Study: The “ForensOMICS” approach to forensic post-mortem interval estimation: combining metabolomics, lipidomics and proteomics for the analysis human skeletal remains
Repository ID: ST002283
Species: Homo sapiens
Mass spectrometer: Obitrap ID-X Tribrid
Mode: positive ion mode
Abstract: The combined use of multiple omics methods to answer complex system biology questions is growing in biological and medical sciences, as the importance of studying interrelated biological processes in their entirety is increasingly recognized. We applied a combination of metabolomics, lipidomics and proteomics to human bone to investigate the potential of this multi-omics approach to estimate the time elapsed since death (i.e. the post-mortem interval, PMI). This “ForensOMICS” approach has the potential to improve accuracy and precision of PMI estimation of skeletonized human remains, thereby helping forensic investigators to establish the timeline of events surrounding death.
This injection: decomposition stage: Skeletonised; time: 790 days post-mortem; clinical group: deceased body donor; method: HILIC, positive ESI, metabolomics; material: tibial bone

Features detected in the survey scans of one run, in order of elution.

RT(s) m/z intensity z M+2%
430 585.443 5.1e4 - -
430 640.402 5.1e4 - -
430 673.997 5.1e4 - -
430 784.349 4.8e4 - -
430 761.547 4.7e4 - -
430 820.510 4.6e4 - -
430 659.039 4.6e4 - -
431 426.282 5.2e4 - -
432 173.139 2.2e5 - -
432 573.297 7.7e4 - -
432 302.206 6.4e4 - -
433 425.214 1.2e5 1 -
433 183.112 7.1e4 - -
433 113.070 4.4e4 - -
435 499.250 6.3e4 - -
435 260.160 5.4e4 - -
436 181.025 1.6e5 - -
436 346.183 1.2e5 - -
436 183.023 7.0e4 - -
436 768.542 6.7e4 2 -
436 680.990 5.9e4 - -
436 137.045 5.4e4 - -
436 685.647 4.5e4 - -
436 217.129 4.4e4 - -
437 309.116 6.4e4 - -
437 270.108 1.4e5 - -
438 330.165 1.4e5 - -
438 312.154 4.7e4 - -
439 496.250 4.7e4 - -
439 184.985 3.0e5 - -
439 521.771 2.8e5 1 -
439 306.891 2.1e5 - -
439 308.886 8.9e4 - -
439 638.698 8.8e4 - -
439 141.983 8.1e4 - -
439 622.440 7.9e4 - -
439 150.077 7.8e4 - -
439 680.803 7.3e4 - -
439 280.867 6.1e4 - -
439 471.812 5.0e4 - -
439 589.758 4.7e4 - -
441 572.231 9.5e4 - -
441 313.150 9.2e4 - -
441 595.308 5.1e4 - -
442 173.103 9.7e4 - -
442 441.208 5.4e4 - -
442 584.302 5.1e4 - -
442 741.463 5.0e4 - -
443 115.086 1.2e5 - -
443 366.202 8.8e4 - -
443 443.224 8.0e4 - -
443 424.218 5.5e4 - -
444 173.462 9.7e4 - -
444 258.144 6.4e4 - -
444 295.175 5.2e4 - -
444 798.499 5.1e4 - -
444 680.872 4.7e4 - -
445 154.097 1.6e5 - -
446 476.213 1.2e5 - -
446 721.505 1.0e5 - -
446 570.287 9.1e4 - -
446 384.187 6.7e4 - -
446 549.060 6.5e4 - -
446 680.985 6.4e4 - -
446 673.495 6.1e4 2 -
446 690.994 5.9e4 - -
446 858.599 5.8e4 - -
446 607.762 5.6e4 - -
446 615.344 5.6e4 - -
446 453.215 5.1e4 - -
446 585.443 5.0e4 - -
446 907.560 4.9e4 - -
446 614.482 4.5e4 - -
446 583.409 4.5e4 - -
446 752.392 4.5e4 - -
446 607.456 4.5e4 - -
446 229.165 7.7e4 - -
446 160.107 5.9e4 - -
446 708.509 5.6e4 - -
447 173.460 6.9e4 - -
447 385.244 1.4e5 - -
448 387.260 1.3e5 - -
448 483.255 7.0e4 - -
448 670.865 5.2e4 - -
448 464.633 4.8e4 - -
448 681.355 4.7e4 - -
448 143.117 1.5e5 - -
448 160.127 4.9e4 - -
450 123.055 1.0e5 - -
450 582.290 7.5e4 - -
450 270.192 7.0e4 - -
450 141.065 2.0e5 - -
450 626.324 5.1e4 - -
451 200.139 2.5e5 1 -
451 371.204 5.7e4 - -
451 491.223 5.5e4 - -
451 496.251 5.4e4 - -
451 469.240 4.7e4 - -
451 455.224 4.4e4 - -
453 274.150 2.0e5 - -
453 173.461 1.4e5 - -
453 373.244 6.7e4 - -
453 481.261 4.6e4 - -
454 735.294 1.1e5 1 -
454 442.229 6.5e4 - -
454 758.369 5.3e4 1 -
454 358.171 4.9e4 - -
455 285.191 5.5e4 - -
456 463.254 5.5e4 - -
456 173.462 2.3e5 - -
456 536.402 4.8e4 - -
456 157.108 4.6e4 - -
457 592.752 8.6e4 - -
457 363.213 7.9e4 - -
457 436.399 5.6e4 - -
457 739.534 5.3e4 2 -
457 690.993 4.7e4 - -
458 164.128 1.4e5 - -
458 193.096 1.0e5 - -
458 118.086 3.1e5 - -
458 550.417 1.5e5 - -
458 508.659 1.2e5 - -
458 548.392 1.1e5 - -
458 526.430 8.9e4 - -
458 607.428 8.7e4 - -
458 821.568 8.4e4 1 -
458 140.081 8.3e4 - -
458 145.133 7.9e4 - -
458 638.971 7.6e4 - -
458 703.339 7.2e4 - -
458 755.402 7.2e4 - -
458 836.587 7.1e4 - -
458 495.255 6.9e4 - -
458 695.437 6.7e4 - -
458 626.062 6.7e4 - -
458 656.528 6.4e4 - -
458 636.778 6.2e4 - -
458 523.669 6.0e4 - -
458 274.139 5.8e4 - -
458 155.092 5.5e4 - -
458 512.414 5.1e4 - -
458 146.059 4.9e4 - -
458 216.170 4.9e4 - -
458 356.228 4.8e4 - -
458 722.508 4.7e4 - -
458 112.086 4.5e4 - -
458 506.392 4.5e4 - -
458 607.456 4.4e4 - -
458 612.503 4.4e4 - -
460 336.191 5.8e4 - -
461 248.148 1.2e5 - -
461 295.139 6.1e4 - -
462 429.245 3.2e5 1 -
462 284.171 1.2e5 - -
462 296.123 7.0e4 - -
462 498.218 6.8e4 - -
462 256.176 2.4e5 1 -
462 367.161 1.9e5 - -
462 173.460 1.4e5 - -
462 290.085 9.8e4 - -
462 141.958 9.6e4 - -
463 442.240 1.2e5 - -
463 129.102 7.9e4 - -
463 603.161 6.2e4 - -
463 268.103 5.9e4 - -
463 236.938 4.8e4 - -
464 572.231 3.0e5 1 -
464 595.307 2.2e5 1 -
464 594.213 6.7e4 - -
464 315.213 6.2e4 - -
464 666.420 4.8e4 - -
465 210.123 1.3e5 - -
465 328.160 7.1e4 - -
466 297.191 2.8e5 1 -
466 444.281 7.7e4 - -
466 540.276 5.5e4 - -
466 118.086 2.5e5 - -
466 660.297 4.6e4 - -
467 131.117 7.0e4 - -
468 523.668 5.6e4 - -
468 226.951 4.8e4 - -
469 131.117 1.2e5 - -
469 285.191 8.4e4 - -
469 430.264 8.3e4 - -
469 607.456 4.8e4 - -
469 524.373 4.4e4 - -
469 842.023 4.4e4 - -
470 288.191 1.6e5 - -
471 611.313 7.1e4 1 -
472 578.077 6.8e4 - -
472 630.319 4.7e4 - -
472 118.086 3.2e5 - -
472 777.541 1.4e5 - -
472 258.180 1.1e5 - -
472 383.192 1.1e5 - -
472 549.060 9.9e4 - -
472 271.176 9.0e4 - -
472 563.401 8.7e4 - -
472 345.187 8.3e4 - -
472 240.180 6.7e4 - -
